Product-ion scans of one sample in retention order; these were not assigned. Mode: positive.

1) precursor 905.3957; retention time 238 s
905.3995 999
641.4125 61
903.8734 57
488.1028 55
565.3928 55
639.6535 51
626.2792 49
344.6906 45
541.3318 45
824.2054 45
828.7140 42
533.2050 41
199.1067 40
355.2127 40
475.1778 40
303.1681 38
744.5098 38
598.2264 37
614.2585 37
638.1288 37
788.2075 37
395.2049 36

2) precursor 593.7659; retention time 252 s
343.1652 999
591.3173 534
344.1698 221
466.2321 101
133.0863 99
467.2401 75
89.0572 64
164.0708 61
345.1741 43
239.1554 40
146.0926 37
211.1232 35

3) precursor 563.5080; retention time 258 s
133.0848 999
89.0582 987
102.0667 524
199.1239 490
221.1423 412
80.0539 397
177.1135 389
188.1042 389
124.0824 386
155.1000 363
146.0974 242
87.0438 219
166.0921 190
279.8337 144
265.1671 141
561.3332 135
560.8127 130
134.0893 127
268.1948 127
445.6880 124
162.1254 118
561.2673 118

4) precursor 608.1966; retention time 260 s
89.0587 999
133.0867 938
177.1113 696
301.1552 454
146.0944 375
168.1084 331
102.0666 320
124.0799 310
204.0873 269
303.1721 247
164.1080 175
155.0961 132
221.1375 125
591.3068 122
87.0408 120
144.0780 118
299.1364 118
166.0856 115
199.1272 101
180.1042 98
80.0528 96
466.2305 94

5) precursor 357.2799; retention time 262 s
357.2852 999
355.2893 248
135.1160 235
187.1408 161
95.0900 153
193.1171 117
301.1579 117
149.1373 112
289.0956 106
160.0362 104
180.1111 101
265.2195 101
305.0020 101
341.2393 98
203.1934 90
222.1525 82
316.2295 82
83.0823 79
102.0540 76
332.2167 76
181.1278 74
293.2071 74

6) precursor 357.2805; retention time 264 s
357.2805 999
319.2404 214
292.9558 174
162.1340 161
281.2311 145
355.2614 145
135.1167 135
341.2557 131
307.1516 128
187.1535 122
201.1391 122
157.0982 108
189.1683 108
242.9672 105
320.1177 105
347.1274 105
109.1002 99
340.1675 95
128.0569 92
204.9584 92
236.1729 89
247.1722 89

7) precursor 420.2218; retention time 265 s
295.1443 999
166.0871 359
296.1453 203
291.1676 155
130.0675 119
292.1736 117
303.1705 77
105.0703 60
403.3130 60
141.0661 58
210.1054 56
240.2702 54
280.1265 54
321.1176 54
173.0762 51
374.2821 51
205.0921 49
336.1049 49
194.0980 48
210.0458 48
331.2173 48
262.9137 46

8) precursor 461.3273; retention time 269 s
461.3220 999
95.0837 150
297.1552 141
361.1194 128
325.6950 115
422.1862 115
355.9954 112
410.2688 112
405.0534 106
278.0774 99
337.7915 99
402.4780 99
302.1234 93
191.1050 90
214.8891 90
286.3380 90
161.1312 86
115.0479 83
193.9903 83
415.0484 83
266.1281 80
288.0731 80

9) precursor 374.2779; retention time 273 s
355.2639 999
356.2674 284
374.2770 102
239.1802 101
245.1544 81
213.1636 63
254.2034 63
145.1013 61
337.2532 60
159.1174 59
199.1486 55
227.1804 42
185.1334 36
357.2688 35
319.2427 34
273.1850 34
255.2091 31

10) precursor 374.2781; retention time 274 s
355.2642 999
356.2670 277
374.2787 107
239.1791 87
245.1550 82
254.2047 70
159.1175 67
337.2528 61
213.1637 60
199.1485 59
145.1015 53
273.1859 38
357.2678 36
227.1804 36
185.1326 35
147.1178 34
171.1171 32

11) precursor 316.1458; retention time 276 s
180.1028 999
240.0541 363
303.1702 204
222.0430 194
196.0627 133
124.0734 125
304.1796 118
287.1415 99
125.0794 94
149.0589 92
264.1660 92
228.1544 81
292.1315 71
166.0860 67
316.1430 65
255.1605 64
258.0710 64
281.8907 61
242.0667 57
214.0861 54
271.1344 52
105.0452 50

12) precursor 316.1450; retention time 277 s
180.1026 999
303.1727 458
240.0560 339
149.0579 279
222.0442 198
304.1720 144
258.0623 130
124.0754 110
120.0815 97
181.1056 97
242.0681 95
204.0326 84
316.1487 79
196.0618 76
105.0398 49
303.1070 42
166.0829 41
300.3224 41
162.9065 40
246.1530 40
223.0484 39
99.0421 37

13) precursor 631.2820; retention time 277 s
631.2823 999
365.1391 403
347.1290 180
180.1031 154
400.1340 133
204.0339 71
508.2136 65
348.1329 62
366.1400 60
222.0497 59
240.0525 58
329.1177 54
303.1693 52
506.1904 51
224.0629 50
345.1327 45
552.2911 44
583.2311 44
401.1328 43
431.2356 42
452.1918 39
299.1012 37

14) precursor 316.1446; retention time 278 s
180.1014 999
240.0544 438
303.1723 257
258.0652 185
149.0597 164
124.0742 159
304.1703 144
181.1043 112
222.0439 108
166.0871 76
303.1170 63
224.0600 61
259.1821 61
292.1716 55
254.0165 51
196.0643 49
258.0331 49
131.0844 45
246.1544 43
316.1449 43
222.0122 41
256.8971 41

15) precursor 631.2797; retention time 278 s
631.2872 999
365.1384 511
347.1315 300
506.1935 163
180.1009 158
254.0670 147
401.1346 145
573.2913 127
303.1685 125
400.1339 108
359.1296 94
348.1260 89
366.1425 86
204.0318 81
214.0749 80
509.1991 75
546.9988 75
399.1234 73
175.1119 72
269.1143 70
508.2155 69
629.2542 69

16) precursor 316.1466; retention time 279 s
180.1020 999
303.1724 514
149.0600 265
240.0543 254
181.1096 132
222.0379 104
258.0710 77
316.1456 74
124.0742 73
229.1452 67
135.1087 66
237.8192 63
105.0249 60
188.0618 56
259.2163 55
149.1322 53
246.1586 49
182.1004 48
293.9111 43
304.1805 43
134.0987 41
169.9475 39

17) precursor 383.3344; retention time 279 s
365.3222 999
383.3310 396
366.3233 263
224.1196 196
254.2009 179
381.2437 150
231.1709 147
145.1000 141
281.2334 141
147.1179 136
255.2113 127
159.1177 124
149.1342 121
133.1000 118
227.1831 118
250.9503 118
119.0843 115
359.1506 110
381.3145 101
199.1482 98
306.1236 95
335.0063 95

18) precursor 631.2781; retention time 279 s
631.2777 999
347.1316 344
365.1398 277
180.1026 197
329.1195 193
240.0547 187
506.2122 153
348.1271 151
303.1738 132
401.1358 104
222.0434 102
200.0632 100
507.2011 85
508.2089 83
222.1185 81
232.9730 81
322.1311 81
140.0634 75
297.1450 75
120.0821 73
227.1802 71
359.1334 71

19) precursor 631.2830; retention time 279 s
631.2811 999
347.1295 230
365.1386 230
303.1724 122
180.1034 102
400.1354 96
359.1275 87
348.1318 81
240.0568 75
508.2061 70
366.1421 58
222.0448 50
236.0575 48
506.1954 46
401.1384 46
383.1254 45
254.0748 41
377.1495 40
629.2748 39
272.0765 34
258.0681 33
329.1125 33

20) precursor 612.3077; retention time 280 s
313.1534 999
202.0837 456
325.1534 446
303.1701 427
180.1024 355
347.1297 149
365.1394 115
490.2339 113
326.1564 111
304.1736 101
314.1555 89
593.3365 88
343.1651 79
190.0842 77
146.0575 62
281.1623 59
203.0894 57
367.1608 53
181.1070 52
366.1474 51
468.2481 50
344.1726 43

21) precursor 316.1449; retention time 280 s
180.1022 999
303.1713 426
240.0545 241
124.0763 196
181.1051 178
222.0457 173
258.0657 145
304.1729 105
316.1407 85
166.0840 67
120.0808 66
242.0670 47
241.0599 44
224.0607 42
149.0567 41
196.0675 41
178.0558 38
214.0759 36

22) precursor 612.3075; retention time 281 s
313.1523 999
325.1534 496
202.0842 494
303.1707 492
180.1021 468
365.1387 155
490.2359 124
347.1280 105
304.1743 100
593.3337 88
468.2514 75
181.1058 72
146.0577 69
314.1554 65
326.1564 63
343.1669 57
190.0831 47
124.0757 47
367.1641 46
508.2148 45
188.0683 44
344.1747 41

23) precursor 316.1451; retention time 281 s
180.1022 999
303.1706 389
240.0547 254
124.0747 185
258.0646 153
181.1049 119
222.0426 106
316.1475 101
304.1734 95
149.0603 90
166.0856 68
242.0718 46
204.0328 37

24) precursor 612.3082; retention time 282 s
313.1534 999
202.0845 499
325.1526 448
303.1710 420
180.1026 337
490.2329 122
347.1301 119
190.0852 117
365.1399 98
304.1747 81
314.1558 74
468.2520 64
146.0582 63
593.3346 60
326.1575 47
343.1651 42
281.1647 42
329.1207 41
181.1047 39
203.0868 37
367.1673 34
240.0544 33

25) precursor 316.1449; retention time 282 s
180.1026 999
303.1709 381
240.0548 285
181.1052 155
258.0649 128
124.0766 125
222.0450 122
316.1468 92
304.1798 67
166.0896 65
204.0339 62
224.0608 56
149.0597 50
121.0916 43
242.0706 42
206.0481 42
214.0759 39
254.0705 31
196.0673 31
134.0963 30

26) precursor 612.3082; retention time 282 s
313.1537 999
202.0843 419
325.1547 392
180.1020 344
303.1701 324
365.1367 139
314.1553 119
490.2325 95
347.1266 81
146.0578 65
304.1759 59
281.1617 58
468.2523 52
366.1520 50
181.1066 47
190.0871 47
343.1680 47
593.3289 44
240.0588 41
254.0709 41
203.0856 35

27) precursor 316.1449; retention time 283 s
180.1029 999
303.1734 403
124.0759 211
149.0601 154
240.0562 146
281.2505 133
304.1722 116
258.0625 104
222.0435 100
242.0713 84
180.0791 77
316.1405 75
241.0687 65
166.0833 59
121.0913 47
175.1492 41
111.1174 40
206.0522 39
224.0622 39
126.0914 34
178.0527 33
196.0613 33

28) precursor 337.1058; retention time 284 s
180.1020 999
337.1062 736
316.1439 635
303.1722 571
240.0543 238
181.1035 171
304.1768 168
222.0414 130
258.0662 119
196.0638 98
124.0764 98
329.1206 65
245.0912 49
166.0815 48
254.1074 47
242.0764 45
125.0764 40
178.0513 40
120.0796 36
216.0441 34
171.0664 33
178.7940 32

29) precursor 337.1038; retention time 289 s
337.1061 999
180.1030 277
316.1461 97
240.0574 77
222.0409 66
124.0745 63
299.3121 63
335.2293 63
176.9397 56
266.9321 56
303.1821 56
329.1227 56
181.1156 51
241.0591 51
315.1181 51
299.0750 49
304.1658 49
319.1180 48
296.1014 46
329.1706 43
177.0646 41
303.0851 41

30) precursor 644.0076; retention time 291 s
644.0148 999
250.7941 123
611.7154 123
626.7919 123
256.1226 120
317.0814 113
363.0258 110
372.1110 106
500.1086 106
145.0424 93
428.2158 93
432.2572 93
572.3676 93
612.7295 93
247.9902 86
492.8903 86
588.8185 86
328.1957 83
159.1135 80
409.0169 80
522.9630 80
528.1557 80

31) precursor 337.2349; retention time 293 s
337.2385 999
180.1021 121
303.1770 118
240.0581 115
196.0621 107
316.1505 93
243.9826 91
335.1790 82
331.2172 77
200.9653 74
241.0929 74
309.2071 74
304.1045 71
333.9179 71
193.0863 69
289.9881 66
295.1972 66
325.1528 66
276.0534 63
155.0842 60
216.1196 60
235.0091 60

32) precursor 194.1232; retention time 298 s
135.0427 999
95.0867 305
136.0477 295
153.0234 266
98.0589 257
98.9728 238
182.1106 228
84.9585 219
141.9691 219
189.0456 219
168.9454 209
169.9536 190

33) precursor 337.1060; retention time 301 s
337.1070 999
180.1071 83
156.0854 81
278.9593 74
165.0347 72
334.0939 72
136.0794 64
282.9226 64
200.8652 60
335.2540 60
180.0390 58
109.0656 56
121.0993 54
204.0332 54
335.2180 54
197.0095 52
293.1311 50
263.1637 49
285.1434 49
196.0620 47
206.0538 47
333.1794 47

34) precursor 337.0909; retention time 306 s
180.0596 999
335.2344 914
124.0760 850
291.1656 765
280.0601 744
273.0270 702
296.0108 680
180.1051 617
187.1071 595
293.9427 595
219.0845 574
315.9301 574
303.1901 553
181.1032 532
213.1638 532
316.9673 532
191.1326 510
249.1531 510
255.9342 489
271.8695 489
305.2535 468
141.0111 447

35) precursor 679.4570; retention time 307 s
679.4607 999
676.3499 120
417.0578 111
208.0640 106
372.2367 92
525.4966 81
429.8245 74
553.8077 74
534.4625 72
621.6640 72
389.1592 69
530.4748 69
265.1228 67
378.1092 67
388.8477 67
659.4219 65
331.1909 62
588.9645 62
624.1177 62
152.9996 60
224.1820 60
350.2349 60

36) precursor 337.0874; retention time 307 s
315.1956 999
335.1878 942
160.9942 885
192.0907 856
156.0515 799
258.0566 799
291.9614 799
304.2208 799
319.2363 799
319.2564 799
137.0560 771
210.9048 742
275.1605 742
167.0657 714
197.0123 714
167.0948 685
212.9008 685
319.1461 685
178.0502 600
180.1063 600
193.0763 600
319.1748 600

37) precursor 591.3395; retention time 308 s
343.1673 999
180.1041 363
303.1703 352
344.1707 241
164.0736 115
468.2535 85
467.2421 83
466.2416 63
345.1711 52
304.1806 49
343.1144 48
463.2110 45
256.1279 40
588.3926 40
589.3010 40
300.1411 38
521.9783 38
495.1145 37
186.1096 36
302.3346 36
517.9431 35
542.0400 35

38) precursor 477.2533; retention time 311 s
449.2613 999
431.2484 382
413.2382 287
450.2608 234
467.2751 229
395.2303 177
415.2762 137
468.2654 108
451.2593 96
357.2795 63
403.2729 51
432.2530 51
449.2087 51
343.1741 49
165.0873 45
357.2017 43
149.1282 37
449.7041 37
451.2318 37
477.2551 37
427.2834 36
323.6660 36

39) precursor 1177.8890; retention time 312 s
357.2802 999
785.5948 341
358.2833 270
786.5966 166
375.2899 116
787.5999 46
359.2868 31

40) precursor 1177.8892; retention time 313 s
357.2795 999
785.5961 334
358.2841 221
786.5985 136
375.2889 97
376.2928 43
359.2867 42
787.6013 40
339.2706 34

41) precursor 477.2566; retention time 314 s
449.2588 999
467.2684 264
450.2657 249
413.2409 236
431.2478 199
395.2307 168
414.2379 106
472.2704 92
394.2623 90
451.2552 76
177.0307 68
415.2924 61
468.2556 60
468.2780 58
282.9038 57
432.2491 56
283.1185 53
82.9444 50
141.1077 47
81.0692 44
165.0922 44
223.9671 44

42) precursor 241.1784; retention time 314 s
241.1775 999
175.1483 66
133.1024 65
209.1200 59
213.9417 57
84.9593 56
225.9711 54
126.9719 52
135.1187 47
235.0428 47
236.9823 47
131.9701 45
225.1119 45
210.1268 43
170.9993 38
235.9448 36
162.9169 34
179.0227 34
195.9612 32
206.9655 32
229.1494 32
149.0153 30

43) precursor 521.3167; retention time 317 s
521.3154 999
457.3007 323
475.3135 190
503.3051 114
519.2773 103
493.3270 100
459.3476 94
473.3048 80
112.0763 75
476.2761 69
165.0999 64
478.3158 60
486.3128 59
370.8181 57
391.1540 57
435.2562 57
442.2979 57
459.3202 57
455.2752 55
142.0265 53
482.2782 53
500.9285 53

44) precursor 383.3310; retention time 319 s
383.3323 999
365.3197 184
366.3226 155
107.0847 139
147.1193 126
241.1965 126
255.2080 120
203.1784 116
243.2060 114
136.1211 112
161.1311 101
109.1030 99
177.1668 97
163.1501 95
256.0700 89
81.0685 87
123.1187 87
329.1179 85
129.1017 79
219.1792 74
135.1103 70
257.2314 68

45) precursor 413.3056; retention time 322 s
413.3071 999
395.2920 970
396.2967 649
281.1387 331
397.3041 321
133.0655 289
159.1177 183
255.2092 183
147.1124 148
212.1564 141
410.7092 129
393.3604 125
411.2312 125
393.1202 119
224.0709 116
227.1770 116
267.2077 116
242.0843 109
107.0900 106
131.0715 106
199.1560 106
373.1537 106

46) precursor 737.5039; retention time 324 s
737.5049 999
184.0706 97
229.0460 84
177.0460 78
190.1039 76
498.0147 76
608.7893 74
608.0706 64
639.7544 64
245.0281 62
679.1696 62
735.8782 62
695.0186 60
247.0611 58
386.3292 56
390.2565 55
423.1824 55
249.0387 53
163.0923 51
313.0262 49
627.4234 49
257.1327 47

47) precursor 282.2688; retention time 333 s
111.1100 999
246.9875 960
79.0544 666
139.1079 666
97.1006 646
125.0708 607
172.9568 588
190.9915 588
159.1173 529
160.9122 529
109.1036 509
188.0742 509
111.0810 490
190.9614 490
83.0856 451
242.0670 451
238.9730 431
269.1600 431
95.0828 411
161.9585 411
190.1693 392
245.2242 392

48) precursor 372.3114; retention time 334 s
372.3142 999
144.1037 182
242.0254 95
85.1064 92
268.0106 92
354.7487 92
118.0808 90
313.2349 90
353.0972 90
195.1645 87
348.0034 84
104.0658 81
237.0921 81
360.0173 81
339.9919 79
306.2217 76
302.6847 73
85.0344 71
120.9738 71
251.9297 71
314.3117 71
356.3196 71

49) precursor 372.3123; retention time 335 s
372.3131 999
85.0293 261
355.2622 160
109.1023 121
350.0077 118
157.0110 114
276.9886 111
111.1117 104
124.0846 104
244.0211 101
360.3881 95
168.0777 91
316.1773 91
338.9541 91
111.0411 88
292.9104 88
324.2833 88
334.7765 88
249.2105 85
369.0117 85
185.9793 82
354.2915 82

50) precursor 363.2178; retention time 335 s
363.2123 999
174.9938 125
339.0060 119
231.1435 115
352.0500 112
311.9307 102
264.8855 92
309.9114 92
346.2596 89
97.0991 82
328.8091 82
136.9304 79
217.0369 79
317.9253 79
151.9817 73
195.0796 69
303.1079 69
184.0523 63
273.0993 63
299.1501 63
233.9060 59
277.0863 59

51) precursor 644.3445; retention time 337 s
539.2766 999
557.2832 674
598.3162 356
213.9759 345
190.9543 272
621.3275 264
154.9330 253
172.9502 222
580.3027 219
558.3052 210
616.3210 210
521.2659 166
540.2708 152
562.2684 138
368.3267 121
558.2742 118
557.3361 112
558.2348 109
143.0886 107
236.9910 107
365.8633 107
617.3558 104

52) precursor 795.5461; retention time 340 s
795.5505 999
142.9395 377
347.2182 114
329.2005 109
538.5162 109
314.9716 104
540.2698 99
527.2660 97
538.7569 89
163.0777 87
311.1908 87
348.1928 87
625.3278 84
366.2086 82
757.9908 82
769.6866 82
386.3734 79
639.3770 79
674.8763 77
111.1161 74
331.1880 72
409.1586 72

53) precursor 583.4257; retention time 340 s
329.2011 999
583.4257 992
311.1896 973
347.2117 580
330.2074 180
312.1975 118
293.1808 110
348.2130 101
313.1897 52
331.2045 44
294.1815 40
349.2153 35

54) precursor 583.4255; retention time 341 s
583.4255 999
329.1996 825
311.1903 519
347.2116 499
293.1812 160
312.1954 114
330.2012 86
162.0594 64
348.2209 51
164.9201 41
331.2133 41
135.1204 38
313.2683 35
557.1480 35
353.2182 33
347.1606 33
162.0378 32
328.1947 32
299.1402 31
313.1339 30
393.0504 29
435.0280 28

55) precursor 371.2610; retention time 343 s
371.2578 999
85.0274 481
369.2776 367
347.1733 259
328.0762 194
175.1464 184
83.0842 178
236.1579 178
328.2371 178
91.0556 167
195.1419 162
311.1874 162
329.0034 157
209.0463 151
203.0598 146
213.1707 146
308.0011 140
338.2201 140
349.0939 135
175.1101 130
343.1033 130
369.3378 130

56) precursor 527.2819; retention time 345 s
142.9382 999
341.3051 386
525.2513 146
160.9495 144
221.0218 120
453.1878 84
474.4586 79
524.3668 77
144.9305 74
188.9610 72
300.1127 72
115.0500 69
381.0026 67
480.0134 65
142.8770 62
481.6541 62
318.8977 60
502.2047 60
203.0975 57
250.9343 55
415.1155 55
181.1166 53

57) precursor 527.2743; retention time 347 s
142.9385 999
341.3029 162
527.2685 125
144.9393 71
525.2904 69
372.1674 65
447.1922 65
340.2952 63
341.2716 63
432.8770 63
356.8564 58
294.1893 56
270.9190 52
419.0073 52
506.0336 52
88.0374 50
343.3188 50
404.2483 50
253.1721 48
426.9550 48
473.9854 48
477.2837 48

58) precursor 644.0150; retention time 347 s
557.2855 999
539.2718 959
190.9537 465
558.2880 460
598.3071 425
540.2751 357
136.9227 345
522.2662 262
213.9661 250
154.9335 234
593.3041 220
616.3123 196
172.9444 194
236.9818 191
559.2803 172
580.2908 172
639.3253 154
521.2539 151
576.2888 144
195.9593 142
599.3038 142
224.8758 128

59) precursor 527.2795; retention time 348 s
142.9385 999
527.2746 156
507.0366 108
341.2976 100
508.3093 96
229.2244 83
256.8992 73
289.1720 73
81.0680 71
271.9213 65
215.9972 63
163.1445 60
290.2539 60
361.2416 60
457.2827 58
474.4718 58
337.1131 56
438.2708 54
256.9549 52
409.2071 52
452.9959 52
525.1647 52

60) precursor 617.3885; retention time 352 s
617.3911 999
540.0049 818
331.9590 457
558.0206 410
413.9712 400
269.9367 337
243.9431 318
287.9483 278
351.9653 264
475.9948 226
311.9514 224
245.9376 214
265.9491 212
277.0898 205
274.9308 189
477.9994 186
415.9717 160
204.9747 158
230.9274 155
393.9651 153
290.9291 151
525.3274 148

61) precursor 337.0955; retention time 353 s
85.0187 999
217.0599 999
282.0773 905
126.0786 843
213.0078 843
213.1319 718
291.1474 718
317.1445 687
236.8830 625
317.2985 593
327.9789 593
201.2112 562
240.0525 562
289.1751 562
318.3013 562
335.2126 562
301.1295 500

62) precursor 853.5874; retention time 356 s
853.5884 999
806.1601 91
779.5766 83
409.2309 75
654.9980 67
289.1802 63
480.0994 61
729.9991 59
120.0806 51
131.0336 51
190.9506 51
482.0852 51
146.9862 49
243.0212 47
310.1683 47
747.4293 47
767.9084 47
810.9990 47
448.1317 45
530.1461 45
743.0165 45
781.9818 45

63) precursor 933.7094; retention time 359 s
355.2168 999
635.4586 957
337.2072 557
636.4601 445
356.2195 232
637.4626 118
261.1024 117
373.2282 115
338.2113 102
343.2227 70
319.1938 65
243.0921 60
635.3854 48
357.2205 31

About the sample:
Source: Homo sapiens
MS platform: impact
Preparation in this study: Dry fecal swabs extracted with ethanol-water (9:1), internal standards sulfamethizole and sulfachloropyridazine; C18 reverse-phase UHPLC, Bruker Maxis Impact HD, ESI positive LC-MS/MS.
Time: day 2
Material: feces
Clinical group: healthy
Extract: ethanol-water (9:1)
Method: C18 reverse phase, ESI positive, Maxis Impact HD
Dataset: Malawi Legume Study
Tags: Stool, metabolomics
MassIVE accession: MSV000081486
